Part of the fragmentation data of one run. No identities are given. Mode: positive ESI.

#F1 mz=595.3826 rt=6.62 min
mz = [89.0598, 95.0811, 111.0426, 184.8907, 194.0783, 200.9428, 216.9274, 224.0926, 244.8517, 252.8793, 254.8763, 264.9354, 271.8897, 299.2616, 311.2937, 323.0572, 344.9817, 346.7866, 363.0922, 373.2717, 388.8642, 397.2719, 398.1216, 410.1062, 419.2527, 420.8629, 424.7745, 438.4433, 463.1976, 494.8150, 515.1766, 529.4111, 531.1489, 537.0997, 556.8792, 595.3823]
height = [3, 3, 3, 15, 4, 4, 6, 2, 4, 5, 4, 4, 4, 3, 5, 3, 3, 6, 5, 3, 6, 4, 2, 4, 13, 4, 3, 3, 5, 4, 3, 3, 3, 4, 3, 100]

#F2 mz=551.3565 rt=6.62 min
mz = [90.9788, 119.0898, 128.9462, 162.9055, 165.1217, 171.0583, 184.8911, 191.1776, 199.0908, 213.0874, 238.9257, 254.1091, 264.2641, 285.1653, 311.1770, 323.2471, 420.2479, 421.2561, 425.2121, 437.2671, 445.0645, 459.3013, 465.2426, 481.2751, 514.2582, 522.2751, 548.4496, 551.3580]
height = [5, 5, 5, 3, 4, 3, 6, 5, 4, 4, 3, 4, 5, 3, 4, 4, 4, 6, 5, 3, 3, 4, 3, 4, 3, 3, 3, 100]

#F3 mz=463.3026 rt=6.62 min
mz = [90.9777, 128.9556, 135.0060, 142.0576, 157.0655, 158.9651, 193.0198, 199.0911, 224.8790, 226.9491, 263.1586, 283.0367, 312.6712, 339.2745, 341.0898, 345.2266, 406.1708, 407.1947, 421.3108, 460.3970, 461.3381, 463.2992]
height = [7, 6, 7, 7, 6, 7, 9, 5, 14, 9, 6, 7, 5, 5, 8, 4, 6, 7, 5, 8, 6, 100]

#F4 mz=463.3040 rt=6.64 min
mz = [83.0599, 90.9791, 155.0657, 157.0978, 226.9588, 227.8757, 280.1228, 324.0482, 329.2076, 345.2397, 346.7885, 351.1190, 355.2692, 409.2658, 443.1829, 460.3416, 463.3074]
height = [10, 9, 9, 9, 12, 11, 12, 10, 8, 10, 5, 8, 7, 8, 8, 13, 100]

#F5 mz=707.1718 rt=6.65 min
mz = [90.9743, 128.9554, 174.9549, 177.1164, 200.9394, 200.9608, 224.8860, 226.9577, 252.8783, 284.8215, 285.0035, 285.1140, 301.0555, 310.9256, 315.1906, 317.0646, 324.2597, 324.8495, 362.8590, 377.2381, 380.1983, 409.1703, 421.9160, 447.2064, 449.2853, 506.2377, 514.8815, 579.1885, 635.4254, 651.8158, 652.3507, 683.5922, 704.2713, 707.1648]
height = [9, 6, 8, 9, 7, 6, 10, 5, 8, 10, 5, 9, 5, 4, 6, 5, 7, 4, 7, 5, 7, 6, 6, 5, 5, 5, 6, 7, 7, 4, 6, 9, 7, 100]

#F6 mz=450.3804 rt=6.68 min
mz = [91.0762, 107.0826, 109.0975, 123.0801, 164.1134, 167.1100, 176.0140, 193.0860, 204.9159, 210.0197, 211.1577, 215.1766, 226.9410, 229.1706, 263.1936, 279.1564, 300.0338, 301.2189, 304.3378, 315.1959, 340.1512, 357.2833, 358.2854, 385.1620, 389.2606, 405.9382, 448.4811]
height = [46, 51, 53, 48, 29, 48, 58, 46, 61, 49, 60, 95, 96, 45, 36, 59, 33, 52, 69, 100, 52, 39, 55, 45, 42, 32, 35]

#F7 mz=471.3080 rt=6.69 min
mz = [90.9770, 158.9650, 195.1333, 200.9541, 212.2406, 268.9990, 283.2627, 381.2119, 392.3599, 397.2723, 398.2706, 400.3007, 401.1440, 462.1081, 468.1397, 468.9841, 469.3776, 471.3051]
height = [5, 4, 4, 26, 10, 4, 7, 4, 5, 48, 38, 4, 4, 3, 3, 7, 3, 100]

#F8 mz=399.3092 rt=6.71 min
mz = [111.0422, 128.9568, 138.1372, 164.1554, 181.1356, 184.8862, 213.0572, 230.2461, 286.8386, 340.1845, 381.3007, 382.2307, 384.3309, 396.3185, 399.3068]
height = [5, 4, 3, 4, 4, 4, 5, 4, 5, 5, 4, 3, 3, 3, 100]

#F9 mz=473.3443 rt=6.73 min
mz = [109.0969, 132.9703, 133.9850, 182.9029, 187.1422, 200.9541, 213.0518, 227.0909, 251.0526, 289.0818, 290.0845, 297.0534, 309.0958, 343.2215, 345.2367, 353.0544, 470.3661, 470.4068, 471.2874, 471.3228, 471.4028, 473.3424]
height = [6, 8, 10, 11, 8, 13, 5, 6, 7, 6, 7, 7, 10, 6, 6, 8, 7, 7, 12, 13, 10, 100]

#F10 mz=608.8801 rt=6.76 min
mz = [90.9751, 111.0796, 166.8374, 174.9517, 184.8896, 200.8258, 200.9531, 210.0511, 215.0639, 226.9545, 230.0682, 252.8756, 267.1048, 269.8415, 294.8620, 297.1223, 300.1879, 310.2454, 323.1130, 336.9290, 371.1221, 385.2432, 387.2110, 397.2696, 411.2298, 429.1972, 438.7929, 455.0575, 480.4579, 545.0077, 551.2867, 606.3812, 606.4344, 606.4993, 607.3616]
height = [4, 6, 4, 6, 5, 4, 100, 6, 4, 4, 4, 8, 5, 6, 4, 4, 4, 4, 3, 28, 4, 3, 5, 3, 6, 4, 4, 4, 5, 4, 9, 8, 10, 9, 3]

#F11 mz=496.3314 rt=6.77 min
mz = [83.0584, 90.9760, 91.9796, 99.0835, 148.9523, 151.1512, 158.9640, 163.0756, 193.0859, 206.8513, 226.9507, 243.8510, 264.1624, 264.2054, 294.8587, 295.9454, 357.1543, 360.9352, 369.3051, 381.3001, 459.7514, 471.2669, 493.2238, 493.2802, 494.2795, 494.5648, 496.3288]
height = [8, 50, 7, 11, 7, 7, 52, 5, 9, 5, 69, 8, 11, 8, 9, 11, 6, 10, 9, 9, 12, 9, 10, 8, 13, 6, 100]

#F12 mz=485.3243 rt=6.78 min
mz = [111.0353, 116.1080, 123.1048, 143.1087, 154.0912, 156.9524, 171.0052, 184.8910, 226.1812, 227.1273, 240.2300, 257.2617, 283.2575, 302.8202, 314.1989, 319.1433, 325.1647, 357.2383, 385.2111, 396.2695, 396.3479, 396.7099, 397.2016, 397.2701, 397.9832, 398.2750, 398.3557, 399.2754, 437.2575, 467.3406, 478.1631, 479.3855, 483.0724, 485.3230]
height = [2, 3, 3, 4, 2, 3, 3, 4, 2, 2, 8, 2, 3, 6, 4, 3, 3, 2, 4, 3, 2, 3, 3, 100, 2, 41, 3, 3, 4, 4, 2, 2, 3, 79]

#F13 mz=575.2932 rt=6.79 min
mz = [101.0618, 137.0583, 158.9658, 184.8839, 200.9532, 295.3055, 320.1240, 324.1844, 401.2382, 405.1620, 407.3637, 419.2538, 419.3625, 420.2576, 421.2563, 422.8256, 437.2620, 438.2683, 440.1520, 441.1107, 472.2112, 489.2834, 506.1625, 507.3007, 508.3099, 509.3146, 510.2648, 511.4120, 526.3336, 548.3275, 572.3529, 575.2937]
height = [2, 2, 1, 3, 4, 1, 2, 2, 1, 2, 1, 100, 1, 37, 2, 2, 2, 1, 1, 2, 2, 1, 1, 25, 9, 1, 2, 1, 1, 2, 1, 7]

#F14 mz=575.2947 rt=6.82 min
mz = [85.0678, 133.0310, 180.0623, 184.8877, 204.9239, 215.0484, 224.1607, 239.0546, 244.9228, 251.1487, 252.0892, 279.1208, 301.0677, 311.3001, 314.3022, 332.0897, 414.0756, 419.2531, 420.2561, 421.2599, 436.7680, 438.2657, 456.2672, 481.0381, 490.3291, 507.3069, 508.3116, 509.3051, 535.2680, 537.9694, 544.2153, 573.3335]
height = [2, 1, 1, 2, 1, 2, 1, 1, 2, 1, 1, 1, 1, 1, 1, 1, 2, 100, 34, 4, 1, 1, 2, 1, 1, 21, 6, 1, 1, 1, 1, 1]

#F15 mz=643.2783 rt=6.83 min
mz = [128.9545, 158.9624, 200.9483, 220.9240, 234.9077, 287.9819, 290.0532, 320.8181, 360.0596, 370.8782, 390.7742, 418.2220, 419.1500, 419.2527, 420.2570, 421.2586, 423.0312, 441.2929, 447.1119, 475.3311, 500.4205, 507.3091, 508.3097, 509.3164, 518.4603, 525.3226, 535.2677, 575.2938, 576.2916, 576.3665, 578.9559, 580.3209, 605.4742, 640.4272, 641.2446, 641.4876]
height = [5, 3, 3, 2, 2, 2, 2, 3, 3, 2, 3, 3, 2, 100, 45, 2, 2, 3, 3, 3, 2, 53, 12, 3, 4, 2, 2, 18, 2, 2, 2, 3, 2, 4, 3, 2]

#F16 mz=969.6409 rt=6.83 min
mz = [90.9756, 165.1629, 184.0733, 226.9505, 230.9648, 315.0918, 328.9166, 357.2790, 362.9318, 419.2558, 430.9091, 473.8738, 485.1083, 485.3268, 486.3284, 498.9774, 507.3041, 507.4194, 508.2465, 508.3107, 509.3106, 511.1249, 540.8846, 568.8384, 609.8816, 628.4114, 631.2748, 634.2663, 643.2736, 693.8357, 711.2676, 755.4922, 784.4800, 790.3616, 834.9559, 969.6411]
height = [10, 4, 4, 16, 5, 5, 4, 8, 8, 34, 4, 5, 6, 12, 14, 4, 100, 5, 4, 50, 9, 4, 4, 4, 4, 4, 4, 8, 5, 5, 4, 4, 4, 6, 4, 6]

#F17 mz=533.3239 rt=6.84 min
mz = [97.0975, 117.0959, 119.0865, 158.9664, 182.1505, 200.9508, 226.9427, 245.2247, 252.1441, 252.8739, 278.0343, 279.2301, 378.8266, 380.2694, 397.2683, 397.6743, 398.2710, 401.0635, 401.2077, 442.2334, 447.1536, 491.2539, 517.1047, 529.9648, 531.3864]
height = [6, 6, 6, 24, 4, 16, 4, 8, 7, 5, 5, 5, 5, 5, 100, 6, 21, 5, 7, 5, 5, 5, 5, 4, 99]

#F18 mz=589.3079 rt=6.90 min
mz = [85.0650, 123.1076, 147.0401, 158.9625, 159.9708, 184.8933, 226.9533, 227.1236, 243.9344, 248.0243, 250.9471, 252.8754, 307.0309, 321.8668, 373.1541, 376.8599, 385.1291, 389.0897, 391.1386, 401.2442, 419.2020, 419.2536, 420.2060, 420.2559, 420.3286, 421.2561, 423.2397, 441.3095, 457.3359, 521.3255, 522.3214, 523.3293, 586.0535, 586.2571, 587.3247, 587.6889]
height = [3, 2, 5, 5, 3, 6, 2, 2, 4, 2, 2, 12, 2, 3, 4, 3, 5, 2, 3, 3, 6, 100, 2, 35, 3, 10, 3, 3, 2, 24, 21, 3, 3, 2, 2, 4]

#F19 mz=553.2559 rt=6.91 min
mz = [79.0553, 80.9476, 83.0620, 124.0864, 128.9515, 129.0531, 133.0229, 157.0313, 158.9664, 193.0834, 200.9752, 216.9199, 226.9505, 242.8510, 284.9233, 286.1711, 293.1517, 298.3451, 346.2449, 348.9686, 381.1767, 405.1776, 409.1453, 419.1815, 419.2523, 421.2779, 437.2697, 460.2753, 482.2782, 507.3128, 508.3100, 548.2139, 550.6260, 551.3546, 551.6331, 553.2564]
height = [2, 5, 3, 2, 2, 1, 2, 2, 6, 2, 2, 4, 3, 2, 2, 2, 2, 7, 2, 2, 2, 2, 2, 8, 12, 2, 3, 2, 2, 2, 3, 2, 44, 3, 18, 100]

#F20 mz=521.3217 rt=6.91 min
mz = [124.0893, 126.9692, 151.0744, 177.1674, 184.8907, 219.9760, 250.0086, 250.2284, 252.8802, 252.9677, 255.0527, 292.8665, 345.8152, 351.1784, 395.4708, 401.2566, 410.2553, 419.2526, 420.1361, 420.2632, 421.2589, 423.2613, 437.2128, 455.3125, 457.3265, 465.9655, 478.9850, 479.2752, 480.5107, 483.2210, 490.4093, 501.0448, 518.3680]
height = [5, 5, 6, 6, 5, 6, 4, 7, 19, 8, 5, 5, 4, 3, 4, 6, 3, 100, 6, 34, 10, 7, 4, 5, 5, 4, 8, 10, 5, 6, 4, 3, 9]

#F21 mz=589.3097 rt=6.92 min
mz = [83.0621, 159.9650, 184.8867, 226.9521, 249.9197, 250.8809, 252.8809, 284.2946, 320.8650, 333.2296, 346.1201, 352.8347, 353.2744, 366.8031, 373.0136, 419.2491, 419.8439, 420.2579, 435.2716, 453.2616, 457.3222, 475.2925, 489.1636, 500.6610, 521.0751, 521.3204, 522.2567, 522.3384, 525.2914, 527.3665, 572.4031, 576.2156, 582.3844, 586.5313, 587.4336, 587.5086]
height = [6, 7, 7, 13, 4, 5, 23, 5, 8, 8, 6, 5, 8, 6, 5, 100, 5, 33, 12, 6, 4, 7, 6, 6, 5, 22, 5, 4, 6, 8, 4, 7, 6, 4, 6, 6]

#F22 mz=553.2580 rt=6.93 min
mz = [90.9755, 133.0665, 158.9636, 184.8921, 185.8915, 200.9494, 216.9223, 217.0788, 223.0633, 226.9492, 235.1301, 238.2127, 250.1474, 298.3548, 313.3300, 333.0908, 333.1302, 335.9943, 337.1170, 338.2341, 353.2674, 379.3372, 419.1762, 419.2585, 420.2648, 437.2863, 438.2739, 440.2684, 507.3044, 523.6425, 545.5565, 548.3625, 550.6326, 551.3544, 551.6348, 553.2588]
height = [4, 5, 6, 5, 4, 5, 7, 4, 6, 5, 4, 4, 6, 9, 6, 7, 8, 5, 4, 4, 4, 5, 7, 15, 4, 5, 4, 5, 6, 6, 5, 6, 53, 5, 63, 100]

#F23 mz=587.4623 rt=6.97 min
mz = [83.0609, 84.0650, 158.9645, 175.0327, 184.8808, 200.9570, 226.9469, 244.9777, 250.1449, 250.1776, 270.8890, 275.1210, 302.8578, 311.2862, 322.8679, 389.1399, 391.2234, 419.2389, 424.7559, 441.3043, 459.2984, 483.2939, 496.3131, 520.9648, 522.2529, 527.3929, 554.8792, 573.1657, 585.4276]
height = [100, 36, 7, 5, 6, 7, 5, 9, 4, 8, 4, 6, 5, 8, 7, 4, 5, 5, 8, 5, 5, 6, 5, 5, 6, 6, 6, 3, 6]

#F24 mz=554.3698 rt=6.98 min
mz = [80.9496, 90.9766, 113.1279, 161.9332, 200.0370, 214.9847, 216.9242, 226.9619, 253.1077, 293.2536, 294.8626, 297.2738, 311.2947, 348.0796, 352.7953, 398.9813, 415.9579, 416.2844, 419.2461, 420.1905, 441.3275, 452.3453, 456.3145, 469.2923, 481.2906, 486.3735, 486.9799, 496.3306, 507.3047, 509.2036, 551.3829, 551.6316, 552.3575, 552.3900, 552.6382, 554.3743]
height = [10, 7, 8, 8, 9, 12, 45, 11, 8, 8, 11, 8, 8, 7, 11, 8, 10, 13, 14, 9, 9, 8, 7, 6, 9, 12, 10, 8, 7, 9, 9, 68, 8, 6, 17, 100]

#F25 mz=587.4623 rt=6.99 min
mz = [83.0610, 84.0647, 90.9786, 140.0654, 140.9601, 180.8974, 200.9472, 226.9482, 250.8858, 252.8723, 267.1180, 308.1681, 312.9666, 344.8045, 404.9138, 419.2438, 420.9513, 423.1174, 435.2512, 448.8090, 460.1984, 476.0027, 527.3931, 532.4269, 533.4615, 536.1865, 555.3649, 571.4413, 581.3538, 583.3782, 584.3599, 584.3915, 585.2950, 585.3640, 585.4245, 585.5098]
height = [100, 4, 10, 5, 6, 5, 6, 6, 5, 5, 5, 5, 5, 4, 5, 6, 6, 5, 6, 5, 8, 5, 7, 6, 11, 5, 4, 4, 6, 5, 7, 6, 4, 5, 13, 5]

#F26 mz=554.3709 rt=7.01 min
mz = [80.9465, 90.9754, 120.9968, 128.9512, 148.9541, 156.9897, 158.9652, 172.9850, 216.9245, 226.9613, 229.1559, 243.8448, 280.9763, 283.2639, 284.2642, 284.8079, 284.9225, 285.0140, 285.2710, 299.3592, 311.2968, 335.1918, 337.0536, 355.1797, 370.7933, 416.9514, 449.2736, 468.1280, 485.3626, 507.3022, 525.3198, 534.5900, 551.6308, 552.4742, 552.6279, 554.3668]
height = [7, 6, 9, 7, 11, 9, 10, 6, 37, 9, 7, 8, 7, 22, 8, 7, 7, 7, 7, 10, 15, 7, 9, 8, 8, 10, 9, 13, 9, 9, 7, 7, 100, 7, 25, 58]

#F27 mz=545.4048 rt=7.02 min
mz = [80.9483, 93.0714, 140.0693, 185.8838, 200.9491, 216.9427, 220.1278, 226.8746, 239.0909, 252.8776, 253.8806, 256.2627, 265.0883, 273.9525, 281.1340, 284.2690, 295.8521, 298.3412, 308.9881, 320.8559, 334.2401, 336.2630, 363.1024, 385.9404, 421.2620, 446.4153, 481.0420, 503.3290, 510.4739, 541.2076, 542.3337, 542.5349, 543.4788, 543.5599, 545.4022]
height = [3, 6, 4, 3, 8, 4, 4, 3, 6, 13, 4, 6, 6, 5, 2, 5, 5, 4, 4, 4, 4, 3, 3, 3, 5, 6, 4, 4, 5, 2, 5, 6, 4, 4, 100]

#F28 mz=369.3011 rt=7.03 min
mz = [83.0855, 104.9918, 164.9259, 167.9926, 184.8897, 185.8931, 216.2265, 268.2651, 284.3033, 285.0046, 285.7615, 299.1247, 300.0634, 303.0078, 336.1128, 351.2971, 367.0688, 367.1781, 369.3000]
height = [4, 4, 5, 4, 18, 5, 4, 5, 3, 4, 3, 5, 4, 4, 4, 4, 2, 3, 100]

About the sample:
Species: Catabacter hongkongensis
Acquired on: maXis
Preparation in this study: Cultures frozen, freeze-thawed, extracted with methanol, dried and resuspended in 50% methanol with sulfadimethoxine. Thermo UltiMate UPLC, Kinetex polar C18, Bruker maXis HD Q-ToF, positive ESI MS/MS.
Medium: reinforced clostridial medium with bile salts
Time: 72 h anaerobic incubation
Method: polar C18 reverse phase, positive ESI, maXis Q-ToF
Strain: Catabacter hongkongensis AB8_9
Material: bacterial culture
Extract: methanol
Title: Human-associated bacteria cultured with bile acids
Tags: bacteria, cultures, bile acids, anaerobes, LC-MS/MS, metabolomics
